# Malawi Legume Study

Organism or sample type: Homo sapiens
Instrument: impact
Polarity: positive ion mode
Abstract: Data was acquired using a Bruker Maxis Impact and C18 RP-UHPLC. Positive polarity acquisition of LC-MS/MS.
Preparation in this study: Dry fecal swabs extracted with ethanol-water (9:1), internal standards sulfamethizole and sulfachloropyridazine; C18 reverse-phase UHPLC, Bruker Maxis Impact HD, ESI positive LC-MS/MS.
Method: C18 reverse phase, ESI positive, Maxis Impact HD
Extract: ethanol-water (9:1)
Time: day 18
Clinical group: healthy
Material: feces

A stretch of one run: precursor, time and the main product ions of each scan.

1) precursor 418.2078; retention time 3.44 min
120.0205 = 8.5; 121.9715 = 9.3; 208.0632 = 8.2; 213.1164 = 13.1; 219.0927 = 7.6; 233.1060 = 9.0; 249.1366 = 11.5; 270.1237 = 7.9; 294.1364 = 100.0; 324.1976 = 10.4; 327.2199 = 10.1; 338.8944 = 8.2; 348.0772 = 8.5; 362.3473 = 9.3; 363.6697 = 7.9; 367.7027 = 7.6; 393.2610 = 8.5; 411.4387 = 13.7

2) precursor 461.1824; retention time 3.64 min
100.0849 = 11.6; 137.0598 = 10.3; 160.9924 = 15.5; 186.9958 = 12.3; 201.0618 = 15.5; 218.0367 = 10.0; 234.9345 = 11.6; 253.0479 = 9.7; 284.9237 = 10.3; 326.6945 = 10.6; 336.9494 = 11.0; 418.1711 = 10.3; 434.9283 = 10.6; 446.8544 = 11.9; 451.4908 = 10.6; 453.2013 = 11.9; 458.2884 = 10.6; 461.1850 = 100.0

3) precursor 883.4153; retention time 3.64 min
152.0735 = 9.3; 201.0577 = 15.6; 256.0646 = 14.1; 263.0712 = 13.9; 291.0634 = 16.1; 298.1083 = 16.6; 315.1325 = 9.1; 323.0898 = 100.0; 324.0967 = 35.8; 348.0978 = 9.6; 422.1620 = 27.5; 439.1795 = 10.1; 543.6293 = 9.1; 589.2592 = 18.1; 617.2459 = 45.8; 618.2498 = 16.4; 825.3428 = 19.7; 883.4139 = 39.8

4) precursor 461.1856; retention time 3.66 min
84.0444 = 11.4; 117.9964 = 8.2; 150.0588 = 6.9; 247.0636 = 7.4; 263.1575 = 6.9; 300.9980 = 7.9; 313.1118 = 9.7; 321.0918 = 7.7; 325.8815 = 8.4; 350.1401 = 9.4; 350.9959 = 8.2; 358.4153 = 7.9; 361.7014 = 8.9; 404.9990 = 7.4; 455.1082 = 7.7; 456.0498 = 9.4; 458.2977 = 8.7; 461.1865 = 100.0

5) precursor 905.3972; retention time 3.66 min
227.1258 = 11.7; 255.1167 = 11.7; 292.1341 = 10.6; 337.1147 = 11.7; 409.2328 = 11.0; 463.1793 = 17.4; 515.5376 = 10.6; 528.3746 = 10.3; 536.0612 = 13.1; 611.2361 = 14.5; 670.0178 = 11.7; 671.3102 = 11.7; 693.2690 = 11.3; 767.3246 = 15.6; 838.7858 = 12.8; 901.3238 = 14.9; 903.3613 = 11.0; 905.3889 = 100.0

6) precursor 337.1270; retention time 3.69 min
86.0932 = 36.1; 88.0401 = 41.0; 99.9861 = 36.1; 120.0822 = 36.1; 123.0169 = 36.1; 124.0726 = 54.1; 126.0963 = 63.9; 245.0673 = 49.2; 257.0717 = 45.9; 286.1478 = 57.4; 293.1628 = 72.1; 293.8979 = 52.4; 313.2044 = 37.7; 316.1133 = 54.1; 317.1358 = 37.7; 324.1415 = 100.0; 327.1787 = 63.9; 331.2164 = 100.0

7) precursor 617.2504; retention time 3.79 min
137.0607 = 24.3; 201.0571 = 51.0; 206.9675 = 36.4; 245.9391 = 81.8; 267.9371 = 18.5; 298.1064 = 33.4; 309.9552 = 28.1; 315.1340 = 19.4; 324.0935 = 22.0; 331.9551 = 27.6; 393.9707 = 23.8; 415.9728 = 23.8; 455.9819 = 42.5; 475.9904 = 19.7; 477.9878 = 22.0; 540.0077 = 76.3; 558.0209 = 44.0; 617.2548 = 100.0

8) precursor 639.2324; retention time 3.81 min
125.0284 = 9.7; 167.0453 = 12.0; 172.0287 = 12.0; 271.1123 = 12.0; 302.9163 = 10.4; 303.1605 = 10.1; 306.0287 = 11.7; 345.7015 = 10.7; 355.0306 = 10.1; 387.2047 = 11.7; 455.1486 = 10.1; 482.1230 = 11.0; 556.1848 = 11.4; 587.2134 = 10.7; 599.0558 = 13.3; 617.2794 = 10.4; 636.9283 = 13.3; 639.2331 = 100.0

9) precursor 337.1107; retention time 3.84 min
124.0752 = 62.9; 148.0521 = 91.4; 155.0905 = 68.6; 176.0984 = 60.0; 209.9581 = 68.6; 227.1217 = 74.3; 232.0137 = 65.7; 247.1398 = 74.3; 257.0066 = 65.7; 293.0493 = 88.6; 296.1028 = 62.9; 309.0873 = 80.0; 310.9485 = 82.9; 310.9896 = 100.0; 318.1735 = 88.6; 322.0986 = 62.9; 331.2195 = 80.0; 335.1754 = 65.7

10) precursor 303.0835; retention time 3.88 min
117.9969 = 6.0; 119.0904 = 5.0; 142.1215 = 4.9; 146.9612 = 5.6; 152.0233 = 6.2; 153.0189 = 43.2; 177.0546 = 26.5; 188.0124 = 6.2; 205.1209 = 4.9; 211.0329 = 6.0; 211.2139 = 6.0; 212.1518 = 5.0; 253.0756 = 4.9; 256.9924 = 5.8; 262.1248 = 7.1; 271.1312 = 5.8; 293.1702 = 5.6; 303.0854 = 100.0

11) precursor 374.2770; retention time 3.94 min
119.0855 = 4.4; 121.1023 = 4.4; 143.0872 = 4.4; 147.1175 = 4.6; 157.1015 = 3.7; 171.1166 = 5.6; 173.1346 = 4.9; 185.1315 = 3.4; 187.1515 = 4.4; 199.1482 = 4.1; 213.1645 = 7.8; 215.1781 = 3.4; 241.1960 = 3.6; 245.1531 = 4.4; 261.1830 = 3.2; 355.2632 = 100.0; 356.2684 = 31.2; 357.2683 = 4.4

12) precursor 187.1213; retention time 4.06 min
95.9183 = 5.5; 120.9811 = 7.0; 123.9554 = 6.7; 132.9584 = 6.4; 144.9884 = 8.2; 153.0371 = 11.1; 163.0000 = 5.8; 163.0479 = 10.2; 181.9518 = 14.3; 187.1215 = 100.0

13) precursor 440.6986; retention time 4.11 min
89.1081 = 9.6; 117.0343 = 8.7; 134.0396 = 22.9; 149.0607 = 9.0; 149.1383 = 9.6; 177.0568 = 100.0; 226.7635 = 8.7; 228.9173 = 9.6; 245.0723 = 9.0; 248.0564 = 9.6; 303.9669 = 10.2; 325.1145 = 18.1; 339.2217 = 16.0; 347.6613 = 14.2; 367.2653 = 9.9; 385.9946 = 10.2; 416.9571 = 9.9; 430.7142 = 9.6

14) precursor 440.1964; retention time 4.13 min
143.0473 = 7.5; 145.0293 = 17.4; 149.0577 = 22.2; 150.0578 = 7.5; 173.0965 = 10.1; 174.0390 = 8.9; 177.0544 = 100.0; 178.0590 = 9.4; 185.1336 = 8.2; 211.1045 = 8.7; 226.9428 = 10.6; 237.0141 = 8.9; 288.1443 = 8.7; 308.0672 = 20.0; 403.1310 = 8.5; 411.1496 = 9.7; 423.3748 = 7.7; 440.1923 = 10.6

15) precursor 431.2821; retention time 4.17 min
125.0266 = 7.9; 140.0703 = 6.0; 160.1263 = 5.8; 177.0566 = 7.1; 245.1378 = 12.2; 268.1314 = 6.2; 303.9625 = 9.4; 335.0562 = 6.0; 347.1185 = 9.0; 353.2655 = 7.1; 355.1327 = 6.9; 379.0129 = 6.6; 384.1421 = 6.6; 390.1874 = 6.9; 394.2333 = 6.6; 397.1187 = 8.1; 415.1537 = 6.9; 431.2776 = 100.0

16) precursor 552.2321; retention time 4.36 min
136.9245 = 16.1; 339.1118 = 16.8; 381.2163 = 14.7; 395.2267 = 32.5; 396.2337 = 23.3; 411.1933 = 13.7; 411.2188 = 13.4; 413.2340 = 62.7; 414.2392 = 22.6; 431.2606 = 13.7; 438.8735 = 14.4; 493.1948 = 65.8; 511.2046 = 40.4; 512.2021 = 23.3; 513.1913 = 13.4; 529.2176 = 100.0; 530.2150 = 49.0; 531.2151 = 20.9

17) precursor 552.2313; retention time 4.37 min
172.9478 = 12.9; 201.1341 = 9.6; 395.2274 = 26.6; 396.2321 = 13.7; 413.2377 = 32.0; 414.2620 = 11.6; 431.2536 = 20.2; 464.5562 = 9.0; 472.0643 = 12.7; 493.1896 = 25.3; 494.1770 = 10.6; 511.2070 = 57.6; 512.2049 = 13.7; 513.1926 = 9.8; 529.2071 = 100.0; 529.2533 = 13.2; 530.2221 = 53.8; 531.2113 = 9.3

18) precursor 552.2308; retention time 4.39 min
154.9350 = 8.8; 251.0960 = 9.1; 255.0977 = 9.1; 337.0025 = 8.6; 395.2226 = 20.7; 413.2357 = 76.3; 414.2433 = 13.7; 431.2468 = 24.6; 432.2488 = 12.8; 449.2629 = 16.5; 493.2051 = 20.2; 495.1821 = 11.8; 511.1948 = 26.4; 512.2032 = 13.7; 513.2086 = 8.6; 529.2156 = 100.0; 530.2141 = 48.3; 547.2287 = 12.8

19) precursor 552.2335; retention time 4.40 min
161.1331 = 6.1; 357.2909 = 7.3; 395.2245 = 13.3; 396.2272 = 6.5; 413.2343 = 46.5; 414.2356 = 11.8; 431.2480 = 19.9; 439.6700 = 4.7; 449.2615 = 4.8; 493.1951 = 37.6; 493.2483 = 6.1; 494.2063 = 8.0; 511.2094 = 13.6; 512.2111 = 15.2; 529.2178 = 100.0; 530.2140 = 23.2; 531.2131 = 10.6; 547.1945 = 5.6

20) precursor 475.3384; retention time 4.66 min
149.1316 = 7.1; 159.1203 = 8.2; 171.1209 = 5.9; 190.9113 = 5.9; 229.1247 = 5.0; 253.2096 = 5.4; 277.0900 = 4.8; 346.1736 = 5.0; 369.0555 = 5.9; 385.2472 = 4.8; 407.3491 = 7.5; 422.3607 = 7.1; 439.9467 = 5.9; 449.2536 = 7.6; 461.1956 = 5.4; 470.8282 = 5.0; 472.3366 = 5.2; 475.3411 = 100.0

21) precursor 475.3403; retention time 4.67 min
82.0273 = 5.0; 157.1038 = 6.9; 193.2021 = 5.5; 203.1786 = 11.2; 215.1761 = 5.5; 246.1537 = 5.9; 306.8550 = 5.7; 321.2612 = 7.9; 326.0182 = 5.5; 332.1882 = 5.4; 380.1728 = 7.4; 402.2020 = 6.5; 431.2157 = 5.7; 449.2363 = 5.7; 456.3829 = 6.4; 467.2789 = 6.4; 468.2688 = 7.6; 475.3403 = 100.0

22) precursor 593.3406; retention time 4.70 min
140.0683 = 9.3; 164.0638 = 9.1; 180.1036 = 66.6; 181.1072 = 7.5; 303.1341 = 9.6; 303.1690 = 100.0; 304.1727 = 17.8; 343.1684 = 30.2; 344.1568 = 7.5; 410.2080 = 8.0; 467.2712 = 6.2; 468.2444 = 20.5; 469.2524 = 6.9; 493.1953 = 6.4; 499.2707 = 7.3; 507.0130 = 7.3; 555.2365 = 6.9; 591.3062 = 23.1

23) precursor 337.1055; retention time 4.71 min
95.0846 = 6.4; 111.0854 = 9.2; 120.0063 = 5.1; 181.1021 = 6.4; 183.1768 = 5.1; 187.0627 = 6.1; 210.9367 = 6.9; 247.0433 = 7.9; 272.2152 = 5.1; 278.8605 = 4.8; 279.1458 = 5.3; 295.9920 = 7.1; 303.0993 = 5.6; 303.2106 = 5.1; 312.9781 = 5.6; 329.6656 = 7.4; 335.2545 = 5.1; 337.1100 = 100.0

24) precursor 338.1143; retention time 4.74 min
99.9904 = 27.6; 124.0766 = 32.4; 137.0207 = 21.0; 152.0727 = 24.8; 186.9450 = 17.1; 190.9614 = 22.9; 210.8950 = 27.6; 230.0390 = 22.9; 237.0525 = 16.2; 285.1425 = 26.7; 303.0939 = 22.9; 306.9377 = 19.1; 313.2021 = 18.1; 315.9507 = 20.0; 326.2021 = 25.7; 328.9973 = 17.1; 331.1419 = 19.1; 338.1106 = 100.0

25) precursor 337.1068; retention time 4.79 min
99.9838 = 4.1; 107.0452 = 5.7; 125.0243 = 3.9; 145.1031 = 3.9; 172.0453 = 6.8; 177.0575 = 4.1; 181.0264 = 7.0; 183.0136 = 9.5; 210.8928 = 5.7; 250.9674 = 7.5; 265.0957 = 5.0; 270.9069 = 5.9; 299.1388 = 4.3; 321.2101 = 4.1; 326.6711 = 7.0; 337.1083 = 100.0

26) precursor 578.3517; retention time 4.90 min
111.1257 = 8.9; 201.1583 = 7.9; 235.1173 = 7.4; 257.1082 = 7.6; 263.0159 = 7.6; 294.2278 = 7.1; 296.9814 = 6.9; 306.0258 = 7.1; 391.1215 = 9.6; 482.2640 = 7.9; 494.1905 = 8.9; 504.6895 = 7.6; 513.2080 = 12.1; 517.9386 = 7.4; 543.0176 = 7.6; 552.2466 = 10.3; 576.2601 = 8.9; 578.3459 = 100.0

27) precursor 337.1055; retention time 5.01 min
84.0091 = 5.2; 99.9828 = 4.8; 167.1427 = 4.6; 202.0145 = 8.0; 208.0556 = 5.2; 209.9974 = 7.2; 214.9326 = 7.0; 224.0442 = 4.8; 257.1371 = 5.0; 282.0830 = 9.6; 289.1985 = 8.0; 302.0984 = 6.4; 319.1048 = 6.2; 323.1234 = 5.4; 332.2032 = 6.2; 335.1227 = 5.4; 335.1957 = 7.2; 337.1036 = 100.0

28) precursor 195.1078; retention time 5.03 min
81.9577 = 5.6; 95.0483 = 47.2; 96.0766 = 8.6; 97.1019 = 7.1; 121.0292 = 7.7; 122.0351 = 7.1; 135.0438 = 42.4; 139.0353 = 7.1; 154.9698 = 8.0; 155.9809 = 8.6; 167.0407 = 6.5; 167.0697 = 100.0; 168.0761 = 13.4; 171.9434 = 10.4; 171.9889 = 14.5; 172.9885 = 8.6; 173.9656 = 9.8; 187.1198 = 9.2

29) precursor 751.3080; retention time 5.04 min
247.1341 = 7.1; 251.1569 = 8.9; 282.9239 = 6.7; 299.1378 = 6.9; 303.0357 = 7.9; 314.1465 = 6.9; 331.0606 = 6.7; 407.0249 = 6.9; 419.0053 = 6.9; 432.4918 = 12.1; 437.1936 = 100.0; 438.1950 = 23.4; 486.2656 = 8.9; 521.5251 = 7.9; 657.5648 = 7.9; 693.3599 = 7.1; 719.5971 = 8.1; 729.0125 = 7.4

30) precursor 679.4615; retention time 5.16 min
230.9989 = 1.5; 237.0242 = 1.8; 293.2207 = 1.9; 372.2143 = 1.8; 409.1468 = 1.8; 450.0416 = 2.6; 545.0377 = 1.7; 545.2593 = 1.9; 556.6992 = 1.8; 563.0063 = 1.8; 609.3378 = 1.7; 629.5009 = 2.4; 633.6062 = 1.8; 639.6987 = 1.8; 653.5306 = 2.0; 661.0938 = 1.7; 663.6718 = 2.1; 679.4658 = 100.0

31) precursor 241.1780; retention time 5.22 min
184.0871 = 12.1; 219.0548 = 10.4; 225.0887 = 10.1; 229.9269 = 8.7; 235.0139 = 5.4; 241.1783 = 100.0

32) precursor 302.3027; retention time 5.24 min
90.9971 = 7.1; 102.9745 = 8.2; 111.1127 = 6.5; 113.0522 = 7.9; 130.0687 = 5.7; 133.1046 = 7.6; 136.0838 = 8.2; 161.1416 = 12.3; 170.9841 = 6.0; 222.9423 = 6.0; 240.0229 = 6.5; 252.0973 = 6.0; 253.0910 = 5.7; 255.0036 = 6.0; 260.9709 = 11.4; 284.2912 = 8.7; 291.2125 = 13.1; 302.3072 = 100.0

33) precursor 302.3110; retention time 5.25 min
84.9415 = 72.1; 159.0771 = 62.8; 183.0955 = 44.2; 190.9583 = 65.1; 191.9719 = 58.1; 214.1729 = 55.8; 217.0364 = 55.8; 226.8927 = 46.5; 239.0878 = 65.1; 251.1353 = 44.2; 255.2035 = 67.4; 256.9138 = 41.9; 259.0211 = 48.8; 261.0925 = 46.5; 272.2069 = 48.8; 274.8808 = 46.5; 284.2952 = 100.0; 287.0270 = 58.1

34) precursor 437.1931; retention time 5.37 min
112.0844 = 9.1; 134.9249 = 8.4; 159.0094 = 9.4; 161.1373 = 10.1; 243.2347 = 14.1; 279.0022 = 10.1; 285.1372 = 11.4; 299.2580 = 67.1; 323.1452 = 14.4; 357.2401 = 12.1; 364.8239 = 12.1; 368.9016 = 9.4; 375.0672 = 8.7; 377.6907 = 9.1; 393.0264 = 16.4; 416.1740 = 9.7; 421.1964 = 11.1; 437.1989 = 100.0

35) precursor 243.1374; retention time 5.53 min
84.9575 = 8.3; 95.0844 = 7.6; 115.9976 = 5.1; 170.9762 = 6.1; 184.1812 = 8.0; 198.0068 = 6.4; 199.1239 = 7.6; 205.1883 = 5.4; 209.9782 = 7.6; 219.0044 = 6.1; 220.9361 = 7.6; 224.0319 = 5.1; 225.9503 = 12.7; 228.9939 = 9.6; 230.1382 = 8.0; 235.8542 = 6.7; 236.0093 = 9.6; 243.1363 = 100.0

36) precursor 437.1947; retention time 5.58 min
85.1008 = 7.8; 95.0907 = 4.5; 96.0715 = 4.3; 103.0391 = 4.1; 153.0487 = 4.2; 182.9211 = 5.9; 223.2057 = 4.1; 239.1860 = 3.9; 268.2654 = 31.2; 292.9675 = 4.2; 296.1725 = 4.1; 299.2266 = 7.3; 299.2603 = 100.0; 300.2608 = 5.7; 379.2287 = 17.2; 401.1127 = 4.2; 422.2657 = 14.3; 437.1943 = 11.6

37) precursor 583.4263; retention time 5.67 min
92.9222 = 8.0; 211.9676 = 10.3; 293.1760 = 30.6; 294.1863 = 21.1; 299.1581 = 7.7; 311.1895 = 69.1; 312.1889 = 7.7; 313.1964 = 8.6; 319.6669 = 9.7; 329.1986 = 98.0; 330.1996 = 10.9; 337.1291 = 8.9; 344.1757 = 8.0; 347.2124 = 85.7; 348.2079 = 9.7; 444.1401 = 7.4; 519.1479 = 8.0; 583.4267 = 100.0

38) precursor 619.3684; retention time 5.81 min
204.9760 = 23.0; 212.9159 = 25.7; 243.9391 = 22.7; 245.9402 = 41.9; 246.9241 = 26.5; 247.9345 = 42.4; 254.9291 = 23.2; 269.9389 = 33.5; 289.9432 = 25.7; 309.9507 = 18.9; 329.9624 = 24.1; 393.9704 = 35.7; 413.9797 = 27.6; 455.9902 = 22.2; 475.9947 = 32.4; 477.9908 = 39.5; 540.0095 = 100.0; 558.0179 = 52.7

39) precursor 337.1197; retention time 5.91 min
109.1025 = 69.4; 119.0055 = 61.1; 135.1248 = 91.6; 153.1313 = 66.6; 170.0110 = 63.9; 175.1517 = 66.6; 177.0563 = 100.0; 178.0540 = 69.4; 191.1414 = 77.7; 217.0126 = 61.1; 232.9611 = 83.3; 235.9402 = 58.3; 249.0238 = 61.1; 257.1035 = 75.0; 301.0893 = 58.3; 310.9135 = 75.0; 319.1898 = 91.6; 335.1801 = 100.0

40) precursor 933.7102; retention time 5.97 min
225.0816 = 1.9; 243.0921 = 4.7; 261.1020 = 9.0; 319.1947 = 7.5; 337.2062 = 54.1; 338.2079 = 9.3; 341.2022 = 1.4; 343.2231 = 5.1; 355.2167 = 100.0; 356.2200 = 18.6; 357.2199 = 1.8; 359.2094 = 1.8; 373.2268 = 9.6; 378.2324 = 1.9; 635.4576 = 97.2; 636.4606 = 43.9; 637.4655 = 9.6; 638.4729 = 2.0

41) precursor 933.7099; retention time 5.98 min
243.0935 = 5.4; 261.1033 = 8.3; 319.1961 = 6.0; 320.1994 = 1.5; 337.2059 = 46.2; 338.2094 = 8.2; 343.2226 = 7.3; 355.2162 = 84.3; 356.2202 = 17.4; 357.2215 = 2.4; 359.2107 = 2.3; 373.2276 = 7.9; 374.2336 = 2.8; 635.3540 = 2.6; 635.4578 = 100.0; 636.4605 = 34.6; 637.4625 = 9.3; 639.4503 = 2.0

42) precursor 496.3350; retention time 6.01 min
83.0856 = 3.9; 86.0971 = 4.6; 123.1211 = 7.6; 172.0994 = 4.5; 182.9822 = 3.9; 184.0736 = 100.0; 185.0779 = 8.4; 261.9710 = 4.1; 270.9903 = 4.6; 313.2738 = 6.1; 343.2207 = 5.6; 355.2808 = 4.2; 366.1188 = 4.5; 437.2044 = 4.4; 467.3095 = 4.4; 473.2692 = 5.7; 481.1731 = 4.2; 496.3423 = 59.9

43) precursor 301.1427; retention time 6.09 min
88.0410 = 6.1; 109.0992 = 4.7; 111.1181 = 8.6; 168.0645 = 6.7; 172.9555 = 6.3; 175.1472 = 5.5; 187.0579 = 6.9; 203.1801 = 4.9; 208.9935 = 6.7; 245.2298 = 4.5; 255.1238 = 5.1; 260.1815 = 5.3; 264.2635 = 4.5; 272.9927 = 4.7; 297.0667 = 5.5; 299.1362 = 9.4; 299.2059 = 6.9; 301.1445 = 100.0

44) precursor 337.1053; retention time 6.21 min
95.0845 = 7.6; 120.0055 = 5.2; 161.0034 = 7.6; 171.0257 = 4.9; 200.9808 = 11.1; 207.1037 = 7.3; 215.9966 = 7.6; 264.9334 = 4.3; 278.2908 = 4.3; 296.1216 = 4.6; 298.8661 = 5.7; 300.2170 = 6.5; 313.2053 = 7.1; 327.1231 = 6.0; 335.2099 = 10.1; 337.1081 = 100.0

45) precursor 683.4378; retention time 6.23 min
104.1049 = 3.5; 170.9003 = 3.4; 173.0186 = 3.9; 200.1105 = 3.5; 250.1717 = 5.3; 284.8357 = 3.4; 309.2947 = 3.5; 339.0356 = 3.9; 359.3136 = 3.9; 435.2223 = 3.5; 440.1818 = 3.4; 486.8713 = 4.1; 537.2681 = 3.5; 580.9736 = 3.4; 597.3252 = 10.6; 617.6750 = 3.4; 632.2867 = 5.0; 683.4357 = 100.0

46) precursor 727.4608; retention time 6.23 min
104.1067 = 3.6; 143.0860 = 2.9; 200.1001 = 2.5; 203.0988 = 2.4; 215.0337 = 2.3; 215.1022 = 4.4; 321.2483 = 3.1; 369.2462 = 3.1; 384.1970 = 2.6; 397.2795 = 3.0; 459.0833 = 2.8; 479.2539 = 3.2; 492.0620 = 2.6; 496.3677 = 2.5; 585.9752 = 2.4; 653.5660 = 2.7; 684.9405 = 2.6; 727.4647 = 100.0

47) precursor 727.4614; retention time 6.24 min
197.0232 = 2.7; 204.0531 = 2.1; 271.1454 = 2.2; 274.8327 = 3.0; 312.1647 = 2.1; 354.2818 = 2.2; 425.3249 = 2.9; 463.2327 = 2.3; 513.5947 = 2.6; 575.4318 = 2.1; 641.3501 = 4.1; 642.3567 = 2.9; 691.1863 = 2.8; 696.4870 = 3.0; 709.4301 = 2.4; 721.1265 = 2.4; 725.8934 = 2.8; 727.4634 = 100.0

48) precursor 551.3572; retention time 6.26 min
99.1156 = 2.2; 175.1122 = 2.6; 183.9370 = 2.6; 277.1364 = 2.6; 332.1018 = 2.3; 355.2716 = 2.4; 424.8268 = 2.3; 432.0166 = 3.2; 433.2404 = 2.6; 465.2487 = 5.4; 485.0075 = 3.5; 486.7291 = 2.9; 503.0869 = 3.1; 509.0186 = 2.6; 512.2368 = 2.4; 548.9673 = 2.8; 549.0714 = 2.5; 551.3572 = 100.0

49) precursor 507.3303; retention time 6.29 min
142.0267 = 10.3; 257.2491 = 3.6; 292.9878 = 1.7; 314.1217 = 2.5; 323.2548 = 1.7; 353.3190 = 1.7; 369.3526 = 2.0; 375.2432 = 2.9; 381.1873 = 2.9; 384.2866 = 1.9; 404.7876 = 1.7; 414.3668 = 2.0; 421.2258 = 2.0; 422.2286 = 2.5; 436.2855 = 1.6; 473.5560 = 1.7; 505.4922 = 1.7; 507.3304 = 100.0

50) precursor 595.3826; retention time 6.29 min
104.1077 = 4.6; 107.0648 = 2.7; 179.2253 = 2.9; 243.1026 = 2.9; 244.0524 = 2.8; 285.1801 = 2.9; 297.1864 = 3.4; 323.2544 = 4.4; 347.1612 = 2.9; 357.0577 = 5.3; 371.4489 = 2.9; 415.2277 = 2.9; 428.1850 = 3.0; 469.2399 = 4.9; 489.7091 = 2.9; 490.2159 = 3.3; 528.4559 = 2.9; 595.3834 = 100.0

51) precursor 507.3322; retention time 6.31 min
85.1026 = 2.9; 110.1037 = 1.6; 113.0517 = 1.9; 141.9910 = 2.5; 142.0284 = 10.5; 149.1015 = 1.6; 181.0979 = 2.1; 205.0624 = 1.9; 229.0943 = 1.7; 325.2921 = 2.4; 354.2187 = 1.8; 369.3487 = 3.6; 406.2330 = 1.8; 431.0438 = 1.7; 461.0079 = 2.1; 504.3061 = 1.7; 505.3369 = 3.7; 507.3317 = 100.0

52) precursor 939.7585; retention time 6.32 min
321.2118 = 8.8; 322.2138 = 1.3; 339.2229 = 40.0; 340.2270 = 9.1; 341.2290 = 1.6; 345.2384 = 14.8; 357.2331 = 46.7; 358.2357 = 8.9; 359.2361 = 1.1; 375.2436 = 20.1; 376.2469 = 4.0; 639.4899 = 100.0; 640.4931 = 40.5; 641.4943 = 9.4; 642.4968 = 1.6; 643.4838 = 1.2; 645.5068 = 1.3

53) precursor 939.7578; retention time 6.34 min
321.2114 = 9.4; 322.2158 = 2.0; 339.2219 = 37.8; 340.2250 = 7.9; 345.2393 = 12.3; 357.2325 = 42.4; 358.2356 = 8.5; 359.2353 = 1.1; 375.2430 = 20.2; 376.2481 = 3.8; 639.4900 = 100.0; 640.4939 = 39.0; 641.4961 = 9.4; 642.4978 = 1.4; 643.4839 = 1.1; 645.5024 = 1.3

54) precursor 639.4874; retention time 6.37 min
110.0747 = 3.8; 199.1010 = 4.8; 265.2578 = 3.7; 321.2122 = 24.0; 322.2080 = 3.8; 336.9297 = 5.3; 337.1069 = 3.4; 338.2075 = 3.3; 339.2203 = 73.3; 340.2252 = 20.3; 357.2312 = 91.9; 358.2362 = 22.6; 359.2513 = 3.4; 362.2354 = 3.3; 375.2402 = 30.2; 376.2472 = 7.0; 430.7989 = 4.5; 639.4910 = 100.0

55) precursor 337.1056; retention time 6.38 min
85.1005 = 3.2; 132.9928 = 3.5; 151.9813 = 4.9; 155.1204 = 5.9; 158.1062 = 3.9; 162.1020 = 3.3; 165.0354 = 3.6; 183.0681 = 3.5; 183.9892 = 3.3; 203.1809 = 4.9; 229.1083 = 4.6; 231.0923 = 2.9; 269.9340 = 3.0; 287.1520 = 2.9; 305.8584 = 3.9; 313.2101 = 3.2; 324.6749 = 5.0; 337.1075 = 100.0

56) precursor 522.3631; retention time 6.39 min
86.0990 = 4.0; 104.1080 = 17.8; 135.1153 = 1.5; 144.0799 = 1.8; 155.0100 = 2.3; 179.0547 = 1.6; 184.0737 = 61.1; 258.1110 = 4.4; 339.2897 = 2.1; 340.2213 = 1.6; 341.3089 = 2.5; 345.2768 = 1.7; 349.9019 = 1.7; 453.7905 = 1.7; 504.3374 = 1.9; 519.3257 = 2.7; 520.3892 = 2.5; 522.3579 = 100.0

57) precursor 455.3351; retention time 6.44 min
115.0351 = 16.3; 248.9276 = 7.9; 282.2834 = 7.7; 313.2749 = 42.3; 314.2114 = 5.4; 314.2858 = 16.3; 320.6667 = 8.7; 328.8098 = 5.7; 329.0282 = 5.7; 338.0667 = 6.4; 342.6764 = 6.7; 355.2097 = 8.2; 357.6923 = 6.4; 389.2458 = 6.4; 393.2375 = 5.9; 413.0071 = 7.2; 452.3106 = 6.9; 455.3394 = 100.0

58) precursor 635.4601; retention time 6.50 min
256.0880 = 6.9; 264.2635 = 9.0; 321.0166 = 6.5; 321.2414 = 55.6; 337.1061 = 18.1; 337.2055 = 29.3; 338.1068 = 7.0; 340.9373 = 6.1; 343.2131 = 9.5; 355.1717 = 8.2; 355.2169 = 95.8; 356.2238 = 22.9; 357.2223 = 6.5; 373.2281 = 97.1; 374.2357 = 11.8; 479.4481 = 6.9; 633.3693 = 12.6; 635.4560 = 100.0

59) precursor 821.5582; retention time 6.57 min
75.0443 = 5.2; 126.0586 = 4.5; 183.0893 = 4.5; 184.0711 = 6.5; 186.0787 = 4.7; 204.0988 = 8.7; 213.1655 = 4.2; 244.9673 = 5.3; 378.1346 = 4.5; 413.2734 = 10.3; 428.2339 = 4.5; 439.2741 = 4.7; 480.4345 = 6.3; 591.4955 = 4.4; 661.1257 = 4.7; 804.5458 = 4.7; 818.6022 = 5.2; 821.5562 = 100.0

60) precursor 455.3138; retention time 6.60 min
117.0685 = 7.7; 127.0205 = 8.6; 142.9714 = 9.1; 159.0005 = 8.0; 266.3035 = 6.4; 304.0780 = 7.5; 309.1503 = 7.7; 313.2776 = 26.0; 314.2738 = 12.4; 315.2674 = 6.9; 351.9125 = 9.9; 355.2661 = 12.2; 363.9854 = 8.3; 365.0550 = 6.4; 369.2953 = 12.2; 383.2303 = 8.0; 422.1189 = 8.3; 455.3197 = 100.0

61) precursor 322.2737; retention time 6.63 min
137.0576 = 8.6; 146.0385 = 5.5; 181.0881 = 11.3; 187.9583 = 8.2; 217.1069 = 13.4; 227.1230 = 10.3; 264.8690 = 8.2; 265.0218 = 6.2; 269.8994 = 13.1; 302.2306 = 14.4; 322.2699 = 100.0

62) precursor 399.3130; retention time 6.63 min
125.0937 = 6.9; 128.1096 = 6.7; 133.9692 = 4.6; 151.0519 = 4.6; 190.9756 = 5.0; 221.1269 = 10.3; 223.0567 = 5.2; 232.9969 = 5.5; 260.2115 = 4.6; 299.1942 = 6.7; 315.1559 = 5.0; 317.1914 = 5.9; 336.1553 = 6.3; 337.1995 = 5.2; 338.1093 = 7.8; 374.9782 = 4.8; 397.2960 = 9.4; 399.3080 = 100.0

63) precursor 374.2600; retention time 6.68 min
87.0311 = 9.6; 109.0899 = 9.6; 112.0281 = 19.9; 120.0840 = 10.8; 147.1134 = 10.0; 149.0107 = 17.1; 204.9897 = 14.3; 206.2278 = 16.3; 223.0433 = 10.0; 246.2298 = 15.1; 263.1198 = 9.6; 317.1783 = 10.0; 330.9141 = 11.6; 333.9603 = 10.4; 337.2118 = 19.1; 338.2072 = 11.2; 372.3601 = 15.5; 374.2621 = 100.0

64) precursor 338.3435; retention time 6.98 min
83.0865 = 23.4; 95.0857 = 27.7; 123.0495 = 33.0; 125.1326 = 23.4; 128.0408 = 26.6; 156.1388 = 26.6; 170.0570 = 39.4; 184.0731 = 30.8; 200.9607 = 26.6; 215.9774 = 31.9; 222.0945 = 25.5; 252.2683 = 24.5; 261.2205 = 26.6; 276.0799 = 37.2; 309.8934 = 25.5; 322.2589 = 35.1; 329.2102 = 43.6; 338.3412 = 100.0

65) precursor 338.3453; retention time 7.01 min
76.0409 = 62.5; 83.0825 = 65.0; 100.0783 = 55.0; 121.1011 = 57.5; 129.1024 = 52.5; 132.9951 = 75.0; 149.1299 = 77.5; 169.1009 = 55.0; 177.1683 = 90.0; 205.1562 = 70.0; 205.1966 = 57.5; 239.0178 = 75.0; 268.2791 = 100.0; 299.1190 = 95.0; 311.1862 = 55.0; 316.1126 = 82.5; 321.3170 = 77.5; 322.3129 = 55.0

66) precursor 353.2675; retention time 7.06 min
77.0078 = 7.8; 84.0793 = 6.8; 95.0155 = 6.0; 95.0841 = 6.5; 109.1036 = 9.9; 131.0884 = 10.7; 159.1017 = 7.0; 164.1353 = 8.4; 184.0726 = 16.2; 225.2279 = 8.4; 263.2437 = 6.0; 291.8618 = 6.3; 312.0123 = 6.0; 331.3007 = 10.4; 332.3021 = 7.3; 343.2975 = 8.1; 349.3185 = 7.3; 353.2678 = 100.0

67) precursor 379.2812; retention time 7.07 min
118.0866 = 5.0; 165.0263 = 4.6; 166.0856 = 5.9; 185.1290 = 7.0; 193.0199 = 4.6; 198.0907 = 5.5; 244.1511 = 5.3; 250.0628 = 4.8; 260.0886 = 7.0; 303.2415 = 4.8; 306.9647 = 7.9; 313.1847 = 5.5; 319.2998 = 6.6; 335.2400 = 7.2; 348.2144 = 7.2; 376.7865 = 4.6; 377.2664 = 37.6; 379.2806 = 100.0

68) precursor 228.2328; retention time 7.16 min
83.0889 = 16.3; 84.0786 = 7.2; 84.9934 = 4.0; 168.0452 = 6.2; 183.0956 = 5.4; 208.8652 = 6.9; 211.0994 = 5.9; 228.2360 = 100.0

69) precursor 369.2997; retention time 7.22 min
80.9489 = 8.9; 85.0699 = 10.9; 86.0982 = 8.3; 121.0624 = 8.9; 121.1038 = 9.2; 132.0159 = 11.9; 146.0286 = 7.3; 149.1305 = 7.9; 161.1328 = 16.2; 179.9833 = 8.9; 258.1124 = 7.6; 297.9989 = 7.9; 309.2164 = 11.6; 312.2980 = 7.9; 346.1673 = 9.2; 349.1584 = 8.3; 367.1714 = 8.6; 369.3021 = 100.0

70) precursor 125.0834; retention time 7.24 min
84.0325 = 46.9; 84.9569 = 36.7; 116.9729 = 32.9; 125.0846 = 100.0

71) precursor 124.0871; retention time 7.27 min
83.0598 = 7.9; 124.0878 = 100.0

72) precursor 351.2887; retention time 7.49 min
80.9517 = 16.2; 90.9732 = 5.6; 184.0726 = 7.7; 251.1240 = 4.8; 272.1533 = 4.6; 283.2470 = 5.1; 292.1425 = 4.1; 295.1202 = 4.4; 321.9611 = 4.6; 331.2281 = 5.3; 333.2407 = 5.1; 349.1855 = 5.1; 351.2905 = 100.0

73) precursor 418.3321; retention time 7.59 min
132.1045 = 16.7; 136.9306 = 9.0; 149.0286 = 7.4; 151.1524 = 13.5; 166.9969 = 7.7; 210.8094 = 9.3; 221.0531 = 7.4; 245.2029 = 9.6; 258.2135 = 7.4; 264.9511 = 8.0; 278.9088 = 7.1; 294.9856 = 7.4; 304.1219 = 9.0; 315.0414 = 7.1; 355.3069 = 6.8; 401.3251 = 13.2; 401.8047 = 7.7; 418.3332 = 100.0

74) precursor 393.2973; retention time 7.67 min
86.0997 = 11.0; 87.0455 = 8.3; 121.1020 = 6.3; 132.0873 = 10.6; 149.0224 = 8.6; 170.1867 = 7.3; 184.0552 = 8.6; 184.0714 = 8.6; 244.1522 = 10.0; 311.1475 = 9.0; 336.8921 = 6.0; 337.1164 = 10.3; 379.3498 = 8.0; 383.3857 = 10.3; 387.9606 = 6.6; 391.1936 = 6.6; 391.3208 = 29.6; 393.2960 = 100.0
